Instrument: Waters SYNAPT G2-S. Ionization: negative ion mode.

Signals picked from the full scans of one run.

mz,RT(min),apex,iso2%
309.206,10.50,1.2e2,-
267.158,10.56,2.7e2,-
299.186,10.56,2.1e2,-
68.995,10.56,1.6e2,-
209.083,10.56,1.6e2,-
510.312,10.56,1.5e2,-
369.173,10.56,1.4e2,-
315.195,10.56,1.2e2,-
269.212,10.61,2.7e2,-
152.035,10.61,2.2e2,-
240.026,10.61,1.7e2,-
129.975,10.61,1.7e2,-
544.311,10.61,1.6e2,-
489.301,10.61,1.6e2,-
287.185,10.61,1.5e2,-
160.977,10.61,1.5e2,-
213.113,10.61,1.3e2,-
281.175,10.68,2.3e2,-
114.936,10.68,2.1e2,-
337.167,10.68,1.9e2,-
367.214,10.68,1.9e2,-
339.252,10.68,1.3e2,-
250.145,10.74,1.8e2,-
169.087,10.74,1.6e2,-
565.318,10.74,1.6e2,-
180.998,10.74,1.4e2,-
411.239,10.74,1.4e2,-
170.945,10.79,1.3e2,-
215.129,10.79,1.3e2,-
274.981,10.84,2.5e2,-
473.312,10.84,2.4e2,-
306.076,10.84,2.0e2,-
238.072,10.84,1.6e2,-
599.381,10.84,1.5e2,-
585.359,10.84,1.3e2,-
333.208,10.84,1.3e2,-
327.261,10.89,2.1e2,-
323.152,10.89,2.0e2,-
612.318,10.89,1.9e2,-
471.331,10.89,1.9e2,-
178.978,10.89,1.9e2,-
383.141,10.89,1.4e2,-
161.892,10.89,1.2e2,-
114.989,10.94,2.7e2,-
669.457,10.94,2.1e2,-
379.217,10.94,1.7e2,-
299.149,10.94,1.6e2,-
249.977,10.94,1.5e2,-
354.217,10.94,1.4e2,-
299.186,10.94,1.4e2,-
186.113,10.99,2.4e2,-
223.008,10.99,2.3e2,-
408.187,10.99,2.1e2,-
286.145,10.99,2.0e2,-
492.345,10.99,1.6e2,-
197.022,10.99,1.6e2,-
401.124,11.04,2.1e2,-
171.983,11.04,1.8e2,-
118.966,11.04,1.8e2,-
217.111,11.04,1.6e2,-
215.092,11.04,1.6e2,-
613.401,11.04,1.5e2,-
378.917,11.04,1.5e2,-
382.236,11.04,1.5e2,-
308.153,11.04,1.4e2,-
337.166,11.09,2.1e2,-
425.364,11.09,2.0e2,-
223.098,11.09,1.9e2,-
968.665,11.09,1.7e2,-
223.035,11.09,1.6e2,-
179.881,11.09,1.4e2,-
166.926,11.17,2.2e2,-
293.140,11.17,1.9e2,-
282.252,11.17,1.9e2,-
207.103,11.17,1.2e2,-
171.103,11.22,2.2e2,-
181.051,11.22,2.2e2,-
331.119,11.22,2.1e2,-
378.157,11.22,1.7e2,-
173.118,11.22,1.4e2,-
738.483,11.22,1.2e2,-
313.175,11.27,2.7e2,-
395.260,11.27,2.2e2,-
285.133,11.27,1.8e2,-
124.041,11.27,1.7e2,-
1018.660,11.27,1.7e2,-
415.318,11.27,1.6e2,-
383.146,11.27,1.5e2,-
357.167,11.27,1.4e2,-
224.055,11.27,1.4e2,-
325.145,11.27,1.2e2,-
225.150,11.32,2.3e2,-
270.211,11.32,2.1e2,-
279.125,11.32,1.9e2,-
411.347,11.32,1.5e2,-
295.131,11.32,1.5e2,-
367.357,11.32,1.4e2,-
182.874,11.32,1.4e2,-
224.129,11.32,1.3e2,-
463.309,11.37,2.3e2,-
473.309,11.37,2.0e2,-
249.035,11.37,2.0e2,-
171.065,11.37,1.9e2,-
398.230,11.37,1.8e2,-
220.147,11.37,1.8e2,-
327.257,11.37,1.5e2,-
292.985,11.37,1.5e2,-
386.197,11.37,1.5e2,-
506.342,11.37,1.1e2,-
295.177,11.42,2.5e2,-
377.160,11.42,2.2e2,-
239.067,11.42,1.9e2,-
817.509,11.42,1.9e2,-
199.025,11.42,1.8e2,-
261.037,11.42,1.8e2,-
342.207,11.42,1.7e2,-
294.136,11.42,1.5e2,-
251.129,11.42,1.3e2,-
181.059,11.42,1.1e2,-
950.680,11.47,2.7e2,-
160.976,11.47,1.9e2,-
167.106,11.47,1.7e2,-
199.098,11.47,1.7e2,-
162.020,11.47,1.4e2,-
321.003,11.47,1.0e2,-
249.152,11.52,2.6e2,-
235.925,11.52,2.4e2,-
641.628,11.52,2.4e2,-
217.110,11.52,2.0e2,-
138.103,11.52,1.9e2,-
323.124,11.52,1.7e2,-
337.170,11.52,1.6e2,-
579.240,11.52,1.5e2,-
263.166,11.57,1.8e2,-
423.160,11.57,1.8e2,-
209.047,11.57,1.6e2,-
325.163,11.57,1.5e2,-
393.192,11.57,1.5e2,-
962.651,11.65,2.6e2,-
554.260,11.65,2.2e2,-
337.237,11.65,1.9e2,-
514.323,11.65,1.7e2,-
395.171,11.65,1.6e2,-
397.157,11.65,1.6e2,-
383.316,11.65,1.6e2,-
173.030,11.65,1.1e2,-
1065.655,11.70,2.3e2,-
176.961,11.70,1.7e2,-
409.191,11.70,1.6e2,-
565.320,11.70,1.6e2,-
270.988,11.70,1.5e2,-
951.677,11.70,1.5e2,-
204.939,11.70,1.2e2,-
186.037,11.75,2.3e2,-
387.285,11.75,1.6e2,-
354.219,11.75,1.4e2,-
304.913,11.80,2.6e2,-
159.893,11.80,2.2e2,-
267.197,11.80,1.8e2,-
130.983,11.80,1.7e2,-
349.241,11.80,1.6e2,-
145.050,11.80,1.6e2,-
655.424,11.80,1.5e2,-
354.148,11.80,1.5e2,-
354.203,11.80,1.4e2,-
347.115,11.80,1.4e2,-
257.175,11.80,1.2e2,-
384.160,11.85,2.6e2,-
365.199,11.85,2.5e2,-
336.228,11.85,2.0e2,-
134.894,11.85,1.9e2,-
467.409,11.85,1.9e2,-
533.385,11.85,1.8e2,-
367.214,11.85,1.8e2,-
497.333,11.85,1.7e2,-
287.222,11.85,1.6e2,-
297.170,11.85,1.4e2,-
287.150,11.85,1.4e2,-
129.017,11.85,1.4e2,-
169.087,11.85,1.3e2,-
381.192,11.90,2.6e2,-
1065.661,11.90,2.3e2,-
215.129,11.90,2.0e2,-
353.162,11.90,2.0e2,-
223.133,11.90,1.9e2,-
238.072,11.90,1.6e2,-
479.374,11.90,1.6e2,-
190.888,11.90,1.3e2,-
315.181,11.95,2.6e2,-
299.185,11.95,2.4e2,-
178.978,11.95,1.9e2,-
223.120,11.95,1.8e2,-
251.130,11.95,1.6e2,-
214.050,11.95,1.4e2,-
209.101,11.95,1.4e2,-
369.174,11.95,1.3e2,-
199.098,12.00,1.7e2,-
309.206,12.00,1.6e2,-
599.379,12.00,1.6e2,-
215.035,12.00,1.2e2,-
331.121,12.05,2.2e2,-
211.134,12.05,1.9e2,-
327.217,12.05,1.7e2,-
257.212,12.05,1.6e2,-
251.018,12.05,1.5e2,-
255.159,12.05,1.5e2,-
265.180,12.05,1.4e2,-
424.177,12.13,1.7e2,-
280.965,12.13,1.6e2,-
338.124,12.13,1.6e2,-
223.100,12.13,1.5e2,-
443.301,12.13,1.3e2,-
391.252,12.18,2.4e2,-
208.986,12.18,2.1e2,-
455.142,12.18,2.0e2,-
278.138,12.18,1.8e2,-
379.180,12.18,1.8e2,-
186.036,12.23,2.4e2,-
505.346,12.23,2.1e2,-
425.364,12.23,1.7e2,-
223.984,12.23,1.7e2,-
225.078,12.23,1.6e2,-
333.205,12.23,1.6e2,-
297.170,12.23,1.4e2,-
275.166,12.23,1.4e2,-
186.040,12.28,2.1e2,-
409.310,12.28,1.8e2,-
261.038,12.28,1.6e2,-
164.895,12.28,1.5e2,-
113.925,12.28,1.5e2,-
355.247,12.28,1.2e2,-
315.185,12.33,2.3e2,-
185.081,12.33,1.8e2,-
968.663,12.33,1.6e2,-
351.186,12.33,1.6e2,-
806.411,12.38,1.9e2,-
669.457,12.38,1.6e2,-
367.213,12.38,1.5e2,-
158.892,12.38,1.4e2,-
239.068,12.43,2.0e2,-
263.130,12.43,1.9e2,-
223.007,12.43,1.8e2,-
641.626,12.43,1.7e2,-
398.229,12.49,2.4e2,-
228.161,12.49,1.8e2,-
327.263,12.49,1.5e2,-
136.983,12.54,2.1e2,-
353.163,12.54,1.8e2,-
68.996,12.61,1.9e2,-
267.123,12.61,1.8e2,-
185.082,12.61,1.5e2,-
377.086,12.61,1.5e2,-
283.154,12.66,1.6e2,-
405.192,12.66,1.5e2,-
275.092,12.66,1.5e2,-
514.324,12.66,1.4e2,-
269.176,12.66,1.3e2,-
365.235,12.72,2.1e2,-
626.542,12.72,1.9e2,-
237.112,12.72,1.6e2,-
291.079,12.72,1.6e2,-
238.072,12.77,1.7e2,-
240.027,12.77,1.7e2,-
144.982,12.77,1.6e2,-
369.170,12.77,1.5e2,-
789.611,12.77,1.1e2,-
367.357,12.77,1.0e2,-
217.048,12.82,1.9e2,-
217.110,12.82,1.8e2,-
449.294,12.82,1.7e2,-
325.141,12.82,1.6e2,-
379.181,12.82,1.5e2,-
413.194,12.82,1.3e2,-
323.221,12.82,1.2e2,-
503.318,12.87,1.7e2,-
387.284,12.87,1.6e2,-
251.016,12.87,1.5e2,-
297.169,12.87,1.4e2,-
213.112,12.87,1.4e2,-
278.140,12.92,1.7e2,-
286.144,12.92,1.6e2,-
253.083,12.92,1.2e2,-
300.264,12.92,1.1e2,-
181.010,12.97,2.2e2,-
199.025,12.97,1.8e2,-
196.062,12.97,1.8e2,-
271.191,12.97,1.7e2,-
327.255,12.97,1.6e2,-
439.378,12.97,1.5e2,-
405.194,12.97,1.2e2,-
138.103,13.02,2.0e2,-
709.568,13.02,1.4e2,-
250.145,13.10,1.7e2,-
258.048,13.10,1.6e2,-
173.118,13.10,1.4e2,-
1018.661,13.10,1.4e2,-
401.121,13.15,2.5e2,-
222.041,13.20,2.2e2,-
338.208,13.20,2.1e2,-
244.986,13.20,1.9e2,-
281.140,13.30,2.8e2,-
600.530,13.30,2.2e2,-
209.082,13.30,2.0e2,-
963.652,13.30,1.8e2,-
269.176,13.35,2.0e2,-
529.306,13.35,1.7e2,-
179.001,13.35,1.6e2,-
461.159,13.40,2.5e2,-
409.278,13.40,2.3e2,-
331.121,13.40,2.2e2,-
469.282,13.40,2.1e2,-
160.892,13.45,2.8e2,-
269.174,13.45,2.4e2,-
215.165,13.45,2.4e2,-
489.276,13.45,2.3e2,-
249.034,13.45,2.2e2,-
391.251,13.50,2.7e2,-
267.232,13.50,2.5e2,-
327.125,13.50,2.4e2,-
309.207,13.50,2.4e2,-
424.176,13.50,2.4e2,-
239.064,13.50,2.3e2,-
165.021,13.50,2.3e2,-
384.158,13.50,2.1e2,-
655.439,13.58,2.6e2,-
251.130,13.58,2.3e2,-
341.141,13.58,2.3e2,-
405.265,13.63,2.7e2,-
327.256,13.63,2.7e2,-
243.196,13.63,2.5e2,-
485.278,13.63,2.4e2,-
333.206,13.63,2.4e2,-
193.159,13.63,2.3e2,-
411.319,13.63,2.0e2,-
475.309,13.68,2.7e2,-
398.231,13.68,2.5e2,-
655.422,13.68,2.5e2,-
726.385,13.68,2.5e2,-
337.166,13.68,2.3e2,-
569.336,13.73,2.7e2,-
353.162,13.73,2.6e2,-
100.926,13.73,2.6e2,-
171.066,13.73,2.5e2,-
481.331,13.73,2.5e2,-
600.378,13.73,2.0e2,-
291.078,13.78,2.7e2,-
641.428,13.78,2.7e2,-
627.410,13.78,2.7e2,-
287.185,13.78,2.5e2,-
498.308,13.78,2.4e2,-
570.342,13.78,2.4e2,-
383.145,13.78,2.4e2,-
822.634,13.78,2.4e2,-
355.321,13.78,2.4e2,-
379.174,13.78,2.2e2,-
299.148,13.78,2.2e2,-
293.211,13.78,2.1e2,-
227.165,13.83,2.8e2,-
725.513,13.83,2.7e2,-
272.231,13.83,2.6e2,-
626.571,13.88,2.7e2,-
686.588,13.88,2.7e2,-
482.428,13.88,2.6e2,-
295.155,13.88,2.5e2,-
575.433,13.88,2.5e2,-
486.353,13.88,2.4e2,-
686.434,13.88,2.1e2,-
459.326,13.93,2.7e2,-
597.400,13.93,2.4e2,-
1175.777,13.93,2.3e2,-
475.173,13.93,2.2e2,-
327.162,13.93,1.9e2,-
563.502,13.98,2.8e2,-
113.926,13.98,2.7e2,-
454.398,13.98,2.3e2,-
84.938,13.98,1.9e2,-
707.547,14.06,2.6e2,-
134.047,14.06,2.5e2,-
275.166,14.06,2.2e2,-
697.492,14.11,2.6e2,-
735.579,14.11,2.6e2,-
683.535,14.11,2.1e2,-
411.322,14.16,2.8e2,-
717.531,14.16,2.2e2,-
626.541,14.21,2.6e2,-
732.613,14.21,2.6e2,-
652.589,14.21,2.5e2,-
749.596,14.21,2.4e2,-
653.584,14.21,2.3e2,-
387.285,14.21,2.3e2,-
196.062,14.21,2.2e2,-
245.983,14.26,2.8e2,-
791.612,14.26,2.6e2,-
165.021,14.31,2.2e2,-
784.628,14.31,1.9e2,-
313.173,14.42,2.6e2,-
365.198,14.47,2.1e2,-
787.609,14.54,2.8e2,-
571.346,14.54,2.5e2,-
257.212,14.65,2.7e2,-
